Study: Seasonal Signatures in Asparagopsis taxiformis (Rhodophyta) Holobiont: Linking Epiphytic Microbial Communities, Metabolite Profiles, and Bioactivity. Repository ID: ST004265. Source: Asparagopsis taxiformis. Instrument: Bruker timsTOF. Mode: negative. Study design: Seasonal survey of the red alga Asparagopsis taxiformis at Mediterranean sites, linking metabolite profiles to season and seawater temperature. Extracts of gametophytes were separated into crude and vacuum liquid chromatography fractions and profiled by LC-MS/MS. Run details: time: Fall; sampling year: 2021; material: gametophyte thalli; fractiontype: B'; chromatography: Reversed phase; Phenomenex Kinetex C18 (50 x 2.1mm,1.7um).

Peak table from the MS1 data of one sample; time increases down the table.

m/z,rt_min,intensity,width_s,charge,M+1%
352.863,7.94,1.3e3,9,-,-
180.927,7.94,1.1e3,9,-,-
291.160,8.02,2.9e3,5,-,-
940.748,8.06,3.1e3,7,-,-
924.805,8.06,2.2e3,8,-,-
862.804,8.06,2.1e3,6,-,-
903.818,8.06,1.8e3,5,-,-
367.163,8.06,1.5e3,21,-,-
551.344,8.11,2.9e3,11,-,-
343.170,8.13,2.2e3,5,-,-
400.868,8.13,1.3e3,7,-,-
286.740,8.15,1.8e3,5,-,-
433.687,8.17,2.2e3,4,-,-
716.944,8.19,2.1e3,15,-,-
752.921,8.19,1.9e3,14,-,-
666.060,8.20,3.1e3,5,-,-
734.892,8.24,2.0e3,18,-,-
786.945,8.24,1.7e3,9,-,-
876.883,8.24,1.5e3,11,-,-
733.898,8.24,1.3e3,9,-,-
748.969,8.26,3.3e3,16,-,-
329.213,8.26,2.4e3,5,-,-
443.141,8.28,2.1e3,50,-,-
118.927,8.28,1.6e3,60,-,-
770.869,8.34,2.6e3,22,-,-
826.862,8.37,2.4e3,14,-,-
860.808,8.37,2.2e3,26,-,-
166.898,8.37,1.5e3,21,-,-
535.169,8.39,2.1e3,7,-,-
860.840,8.39,2.1e3,14,-,-
188.905,8.39,1.4e3,36,-,-
535.211,8.39,1.3e3,12,-,-
862.839,8.40,2.8e3,13,-,-
186.861,8.40,1.6e3,12,-,-
345.283,8.40,1.4e3,16,-,-
780.917,8.40,1.4e3,14,-,-
744.938,8.40,1.3e3,6,-,-
425.281,8.42,2.6e3,5,-,-
828.917,8.42,1.5e3,9,-,-
824.865,8.44,2.4e3,16,-,-
